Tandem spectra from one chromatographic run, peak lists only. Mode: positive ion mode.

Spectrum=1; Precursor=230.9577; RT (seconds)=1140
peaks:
230.956/778, 213.958/123, 213.002/245,
212.947/197, 212.915/83, 205.908/214,
199.044/100, 198.984/1000, 198.941/685,
198.912/239, 197.935/165, 194.933/114,
189.912/137, 186.903/25, 180.974/389,
156.888/113, 152.939/23, 152.914/144,
134.984/102, 120.951/222, 84.960/188,
77.058/28, 53.935/24
$$$$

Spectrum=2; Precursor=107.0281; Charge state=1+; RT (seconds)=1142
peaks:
89.014/71, 88.953/296, 78.985/21,
77.018/208, 75.004/315, 70.980/36,
59.007/1000, 56.964/51
$$$$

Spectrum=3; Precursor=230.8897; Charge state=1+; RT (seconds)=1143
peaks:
212.945/260, 198.940/93, 194.936/33,
184.932/21, 182.935/200, 181.008/76,
180.974/281, 176.879/33, 174.898/42,
170.934/26, 170.909/130, 166.996/53,
166.960/153, 166.937/62, 164.893/70,
156.889/503, 154.972/151, 152.960/80,
152.902/66, 150.963/106, 130.954/101,
124.936/44, 120.946/86, 112.900/21,
110.080/53, 84.959/1000, 73.081/21,
57.068/123
$$$$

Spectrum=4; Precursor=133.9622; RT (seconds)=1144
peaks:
133.960/234, 117.990/27, 117.937/69,
116.984/28, 115.989/90, 108.956/75,
107.030/28, 105.940/28, 102.010/1000,
101.931/26, 101.010/51, 89.969/82,
89.941/56, 88.968/103, 87.957/65,
84.959/107, 56.940/23
$$$$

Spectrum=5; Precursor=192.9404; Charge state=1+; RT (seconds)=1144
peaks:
174.998/62, 174.968/77, 174.933/63,
161.016/59, 160.982/110, 156.995/137,
156.962/173, 151.000/52, 148.952/79,
144.933/85, 142.990/56, 141.002/54,
132.926/91, 131.005/71, 130.966/41,
128.985/91, 128.963/64, 121.002/71,
120.912/71, 116.964/65, 115.946/178,
115.929/146, 104.991/118, 101.005/97,
100.930/273, 87.954/88, 86.950/60,
84.960/1000
$$$$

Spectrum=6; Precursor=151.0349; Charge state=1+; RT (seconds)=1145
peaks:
133.958/116, 133.026/798, 132.902/145,
128.941/59, 119.007/261, 118.962/54,
118.916/181, 110.016/38, 109.926/50,
105.962/98, 104.992/45, 103.048/22,
103.013/1000, 100.932/969, 95.081/79,
94.960/56, 88.998/870, 88.968/425,
86.954/576, 84.959/82, 73.002/340,
68.998/30, 68.980/172, 60.937/52,
58.064/206, 56.942/373, 55.934/88
$$$$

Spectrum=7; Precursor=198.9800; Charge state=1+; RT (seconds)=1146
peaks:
194.877/96, 184.927/60, 180.977/233,
180.921/43, 168.973/102, 166.957/665,
166.923/66, 163.011/93, 162.939/134,
161.920/171, 155.919/147, 150.963/716,
148.997/89, 148.955/148, 138.990/66,
138.960/118, 137.036/64, 136.979/44,
134.941/263, 133.006/94, 121.003/52,
120.954/232, 116.929/43, 105.010/72,
94.925/41, 90.969/200, 84.959/1000,
56.964/66
$$$$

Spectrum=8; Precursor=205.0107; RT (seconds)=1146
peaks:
205.012/936, 188.918/107, 187.001/1000,
186.965/104, 181.891/54, 176.989/47,
176.919/63, 173.943/33, 172.987/721,
170.993/38, 168.954/29, 158.994/75,
154.970/23, 146.891/75, 144.866/52
$$$$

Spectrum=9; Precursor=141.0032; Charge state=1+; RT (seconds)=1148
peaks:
141.000/107, 136.077/40, 124.970/348,
122.947/742, 121.080/202, 109.021/433,
108.978/571, 97.005/37, 95.008/600,
94.960/1000, 84.957/243, 79.014/601,
78.967/271, 76.998/233, 75.033/25,
75.000/826, 72.986/506, 65.922/56,
63.942/459, 60.983/280, 55.945/193
$$$$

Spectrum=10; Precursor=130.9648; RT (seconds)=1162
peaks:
130.964/437, 113.019/20, 107.979/84,
102.995/81, 102.928/39, 86.972/144,
84.960/1000
$$$$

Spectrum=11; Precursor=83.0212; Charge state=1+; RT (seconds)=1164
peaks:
56.962/1000, 54.937/374, 53.940/929
$$$$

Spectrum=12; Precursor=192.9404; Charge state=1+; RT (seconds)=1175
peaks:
192.936/61, 174.965/312, 174.934/299,
164.959/113, 160.980/385, 156.957/370,
147.914/62, 146.937/321, 141.934/355,
132.986/394, 132.924/256, 131.010/177,
130.963/190, 129.985/152, 129.951/189,
128.983/147, 128.962/189, 118.943/239,
114.982/100, 114.959/174, 111.008/244,
102.945/129, 101.006/137, 100.932/337,
98.949/156, 84.959/1000, 82.950/114,
56.942/532
$$$$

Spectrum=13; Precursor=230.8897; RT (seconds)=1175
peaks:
230.891/1000, 214.007/36, 213.142/13,
213.126/49, 213.043/112, 213.025/204,
212.997/102, 212.947/295, 212.898/113,
210.080/25, 199.112/40, 198.984/493,
198.941/133, 198.909/219, 197.933/13,
194.935/241, 186.902/62, 180.972/33,
172.018/92, 164.923/35, 161.039/21,
156.887/76
$$$$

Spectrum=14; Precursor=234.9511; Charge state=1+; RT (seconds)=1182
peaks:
217.061/130, 216.940/69, 202.961/125,
202.890/175, 198.990/184, 198.932/1000,
193.894/239, 190.924/257, 189.147/61,
188.937/151, 188.922/332, 188.860/82,
184.959/220, 184.929/212, 184.884/54,
183.149/63, 180.930/279, 177.899/122,
170.971/289, 162.934/330, 160.887/110,
158.918/92, 156.888/242, 134.941/189,
128.943/210, 93.012/149, 84.961/351,
84.081/125
$$$$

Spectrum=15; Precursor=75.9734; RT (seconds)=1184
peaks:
75.971/641, 63.942/313, 60.065/551,
59.094/659, 57.943/1000
$$$$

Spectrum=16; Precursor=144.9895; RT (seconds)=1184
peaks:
144.991/1000, 135.992/20, 135.956/178,
132.977/52, 128.981/11, 128.949/119,
126.985/226, 126.953/104, 117.052/77,
116.960/102, 116.947/72, 108.951/115,
101.009/37, 100.932/36, 99.041/59,
98.983/71, 88.952/96, 88.932/139,
85.030/19, 84.960/494, 61.038/79
$$$$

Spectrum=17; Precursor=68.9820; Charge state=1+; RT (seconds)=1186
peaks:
68.998/1000
$$$$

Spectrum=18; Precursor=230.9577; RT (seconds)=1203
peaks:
230.956/865, 223.219/37, 214.870/29,
212.999/162, 212.942/359, 212.897/341,
199.895/44, 199.028/27, 198.987/1000,
198.959/202, 198.939/63, 198.907/254,
194.989/88, 194.936/227, 187.129/26,
186.900/268, 182.933/76, 166.915/160
$$$$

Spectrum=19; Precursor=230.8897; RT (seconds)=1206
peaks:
230.891/1000, 222.109/25, 222.001/125,
214.920/78, 214.053/35, 213.018/83,
213.003/120, 212.952/434, 205.957/199,
198.984/572, 198.963/188, 198.915/69,
195.089/43, 194.941/151, 180.975/211,
152.981/22, 102.886/39, 77.039/35,
58.088/19
$$$$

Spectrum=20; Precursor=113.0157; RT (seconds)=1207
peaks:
113.017/991, 100.954/45, 95.950/34,
95.008/1000, 84.960/657, 80.991/56,
56.940/28
$$$$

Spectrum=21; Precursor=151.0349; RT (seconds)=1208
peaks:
151.034/416, 133.026/94, 132.999/33,
132.958/1000, 132.903/50, 122.949/32,
119.017/34, 114.987/28, 103.013/36,
88.967/104
$$$$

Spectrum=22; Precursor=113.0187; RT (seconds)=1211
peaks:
113.018/758, 95.060/22, 95.008/1000,
94.895/28, 84.960/434, 76.998/33,
68.980/23, 67.055/39, 56.940/25
$$$$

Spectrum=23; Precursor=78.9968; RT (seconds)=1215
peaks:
78.996/1000, 76.996/50, 73.040/6,
60.986/187
$$$$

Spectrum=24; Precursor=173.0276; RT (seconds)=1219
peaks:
173.028/1000, 169.007/21, 154.996/115,
154.977/306, 154.941/614, 152.975/50,
144.917/81, 141.002/355, 138.983/18,
136.925/47, 131.920/36, 126.969/53,
110.992/40, 108.977/92, 96.962/87,
94.957/91, 93.011/17
$$$$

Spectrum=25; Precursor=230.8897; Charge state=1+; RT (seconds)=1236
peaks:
212.944/185, 198.972/54, 198.935/110,
194.932/88, 194.902/43, 192.934/41,
185.926/117, 184.955/32, 182.935/615,
180.975/1000, 180.924/187, 172.937/40,
166.958/145, 166.931/85, 166.896/79,
156.890/641, 154.949/54, 150.961/235,
140.961/139, 138.960/29, 138.893/111,
129.001/51, 122.964/39, 122.922/112,
120.950/208, 112.901/134, 84.959/545,
81.989/114
$$$$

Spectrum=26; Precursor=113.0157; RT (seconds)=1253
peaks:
113.019/1000, 95.009/889, 92.994/32,
89.967/69, 84.960/574, 79.987/33,
76.998/50, 68.981/73, 57.068/21,
56.942/27
$$$$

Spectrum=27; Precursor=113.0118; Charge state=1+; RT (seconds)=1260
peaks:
111.001/74, 100.953/79, 95.008/1000,
94.989/465, 92.992/236, 86.954/117,
84.960/266, 80.990/157, 76.998/520,
75.002/432, 64.997/325, 62.981/88,
60.986/287, 58.969/20, 57.070/107,
56.942/40
$$$$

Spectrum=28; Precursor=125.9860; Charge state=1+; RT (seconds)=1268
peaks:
122.940/69, 108.040/100, 92.991/32,
90.994/30, 90.020/202, 89.954/95,
84.993/23, 84.959/1000, 80.991/107,
78.020/148, 76.994/105, 76.005/272,
75.000/230, 72.936/33, 70.978/69,
69.983/53, 68.979/92, 64.996/57,
55.943/57
$$$$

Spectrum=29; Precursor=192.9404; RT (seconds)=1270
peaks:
192.940/1000, 174.998/467, 174.973/432,
174.930/214, 165.944/168, 164.929/71,
164.905/122, 161.014/169, 160.968/281,
146.979/63, 146.936/481, 142.964/37,
86.962/165
$$$$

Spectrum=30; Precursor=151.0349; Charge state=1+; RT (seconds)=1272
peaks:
151.034/118, 133.027/324, 132.900/221,
122.968/147, 122.950/121, 120.933/71,
119.949/131, 119.900/82, 119.010/192,
118.979/143, 118.921/318, 114.986/188,
104.991/186, 103.013/500, 100.932/948,
95.930/65, 94.960/81, 88.997/184,
88.969/689, 87.951/82, 86.993/65,
86.953/561, 84.960/280, 75.002/101,
72.987/80, 68.982/224, 60.987/96,
56.942/1000
$$$$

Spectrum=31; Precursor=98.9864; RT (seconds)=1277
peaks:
98.984/1000, 80.992/12, 78.998/26,
71.953/12, 70.980/330, 70.941/40,
69.030/21
$$$$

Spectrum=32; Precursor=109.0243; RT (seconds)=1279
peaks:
109.025/1000, 99.976/62, 95.003/53,
91.006/11, 90.995/39, 81.031/37,
80.991/164, 80.898/12, 80.002/98,
79.012/324, 72.936/17
$$$$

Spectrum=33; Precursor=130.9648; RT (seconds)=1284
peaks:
130.965/319, 102.994/33, 102.941/30,
98.934/25, 86.972/102, 84.959/1000,
75.001/25
$$$$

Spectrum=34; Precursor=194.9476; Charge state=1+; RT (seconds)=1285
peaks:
194.949/44, 177.060/76, 176.956/221,
166.955/154, 166.036/33, 158.967/198,
150.964/255, 146.906/23, 144.902/46,
138.964/141, 135.042/143, 132.964/59,
130.965/215, 122.967/66, 120.951/102,
120.903/96, 116.975/386, 109.025/25,
104.942/50, 102.931/68, 100.953/121,
100.932/43, 93.012/142, 84.959/1000,
78.998/135, 53.038/21
$$$$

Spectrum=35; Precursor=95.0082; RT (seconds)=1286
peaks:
95.009/1000, 92.992/174, 76.996/43,
75.068/5, 75.003/14, 60.987/88
$$$$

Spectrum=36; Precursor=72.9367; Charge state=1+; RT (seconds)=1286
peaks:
72.936/1000, 60.987/227, 59.444/69,
55.523/116, 55.065/20, 55.053/124
$$$$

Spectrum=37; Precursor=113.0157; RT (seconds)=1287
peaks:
113.019/584, 96.951/67, 95.008/1000,
84.960/510, 76.994/52, 71.083/27,
68.982/85
$$$$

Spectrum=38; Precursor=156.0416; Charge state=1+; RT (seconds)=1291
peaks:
156.038/246, 138.962/261, 138.946/62,
128.925/221, 124.951/673, 120.950/335,
118.961/245, 112.052/1000, 110.063/44,
110.031/108, 110.008/600, 107.953/425,
103.972/158, 99.002/138, 98.984/741,
96.996/707, 96.966/226, 96.011/131,
95.007/546, 92.950/137, 84.960/645,
80.987/67, 80.966/500, 75.001/203,
66.042/23, 66.018/453, 56.976/29,
53.036/291
$$$$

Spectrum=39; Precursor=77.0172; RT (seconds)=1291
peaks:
77.019/507, 75.350/26, 75.001/1000,
74.866/49, 68.609/45, 67.974/593,
59.030/73, 58.971/403, 56.965/70
$$$$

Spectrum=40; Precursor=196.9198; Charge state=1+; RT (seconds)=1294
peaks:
187.931/92, 178.971/76, 178.948/299,
178.909/837, 166.925/227, 166.085/132,
164.958/115, 161.025/239, 160.974/113,
150.946/79, 148.075/128, 147.038/126,
146.958/640, 146.909/148, 137.057/159,
134.951/181, 134.919/1000, 132.902/678,
130.953/93, 118.965/172, 118.939/103,
117.077/65, 116.994/109, 116.909/260,
106.967/219, 102.968/139, 86.954/125,
70.979/284
$$$$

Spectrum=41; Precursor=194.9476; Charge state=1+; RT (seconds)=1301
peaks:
194.951/410, 176.958/185, 176.921/84,
166.957/434, 162.904/70, 158.971/54,
156.888/68, 150.964/490, 149.007/187,
148.968/118, 148.954/89, 148.926/116,
140.961/333, 138.968/166, 134.971/70,
132.966/51, 130.943/86, 122.968/188,
121.007/110, 120.952/66, 116.974/187,
106.993/69, 102.950/129, 98.980/126,
98.949/65, 88.952/98, 84.960/1000,
58.067/114
$$$$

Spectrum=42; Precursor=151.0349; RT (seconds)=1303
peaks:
151.034/220, 133.027/121, 132.997/108,
132.958/1000, 132.901/32, 130.962/20,
123.002/29, 122.949/20, 119.007/24,
115.970/75, 114.988/47, 114.935/20,
106.946/44, 95.017/32, 90.973/28,
88.968/147, 56.941/30
$$$$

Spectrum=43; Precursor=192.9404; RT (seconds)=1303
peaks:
192.940/1000, 175.874/10, 175.228/13,
175.021/85, 174.989/216, 174.967/202,
166.933/8, 164.954/9, 164.897/182,
161.040/26, 161.018/54, 160.997/123,
160.980/123, 160.909/40, 148.955/29,
146.978/76, 146.938/336, 128.966/86,
100.928/79, 84.961/64, 82.917/15
$$$$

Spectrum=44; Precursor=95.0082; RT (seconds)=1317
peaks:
95.009/1000, 76.997/90, 75.044/7,
75.002/235, 72.004/211
$$$$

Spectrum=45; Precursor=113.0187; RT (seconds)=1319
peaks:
113.018/846, 95.008/1000, 93.012/21,
87.938/33, 84.959/357, 76.997/27,
68.979/83, 67.975/35, 56.974/55,
56.941/55
$$$$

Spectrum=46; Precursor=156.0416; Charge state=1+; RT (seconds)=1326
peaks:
156.041/527, 150.917/326, 128.958/1000,
126.151/177, 125.972/400, 120.971/131,
120.950/950, 120.010/804, 119.932/336,
112.051/971, 111.887/152, 110.005/182,
108.975/185, 97.928/641, 94.964/311,
91.949/539, 89.894/68, 86.052/42,
85.994/656, 84.983/89, 84.958/809,
80.010/63, 79.982/365, 78.981/360,
76.103/70, 68.980/559, 65.950/531,
60.972/400
$$$$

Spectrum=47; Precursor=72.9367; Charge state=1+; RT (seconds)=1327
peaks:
72.937/1000, 58.968/159, 57.005/20,
56.992/33, 56.963/915, 55.935/764,
55.054/211
$$$$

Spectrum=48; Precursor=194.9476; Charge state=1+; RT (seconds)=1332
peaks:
194.951/83, 176.962/229, 176.907/90,
174.878/23, 166.960/67, 164.976/53,
163.000/100, 162.952/68, 162.912/82,
158.969/147, 156.953/43, 150.963/50,
149.003/101, 148.926/30, 146.934/65,
144.936/73, 138.963/84, 135.044/111,
134.925/123, 132.934/66, 130.905/33,
122.965/62, 121.009/22, 120.953/120,
116.974/65, 114.962/24, 104.958/60,
84.959/1000
$$$$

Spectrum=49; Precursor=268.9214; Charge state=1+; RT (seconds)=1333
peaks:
268.919/73, 251.101/72, 250.909/1000,
248.923/108, 245.858/85, 232.952/587,
232.905/354, 223.859/327, 222.911/207,
218.936/112, 215.944/80, 215.903/151,
214.947/384, 212.944/105, 211.903/105,
208.944/75, 208.911/204, 208.880/213,
202.935/224, 200.923/539, 170.927/137,
156.895/85, 152.902/129, 150.040/173,
136.927/286, 84.957/117, 84.113/157,
58.960/214
$$$$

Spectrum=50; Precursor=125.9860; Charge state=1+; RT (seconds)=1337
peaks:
108.081/129, 108.043/202, 108.032/332,
107.953/44, 98.941/30, 94.013/214,
93.953/116, 92.948/89, 90.022/115,
89.015/55, 84.960/1000, 82.960/70,
81.031/114, 80.992/113, 78.022/124,
77.016/198, 76.997/166, 76.025/32,
76.009/166, 74.999/34, 71.047/104,
69.983/297, 65.938/44, 62.980/109,
62.929/38, 54.948/56
$$$$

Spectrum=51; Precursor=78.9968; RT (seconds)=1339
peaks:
78.997/1000, 77.000/16, 61.022/7,
60.986/325
$$$$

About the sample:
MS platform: 6545 Q-TOF LC/MS
Study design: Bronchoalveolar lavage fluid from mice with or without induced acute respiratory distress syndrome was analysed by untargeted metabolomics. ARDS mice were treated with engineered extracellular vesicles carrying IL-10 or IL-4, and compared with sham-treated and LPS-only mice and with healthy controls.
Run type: blank
Project: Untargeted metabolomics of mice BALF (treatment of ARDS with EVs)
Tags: BALF, Mouse, ARDS, Lung inflammation, Extracellular vesicles
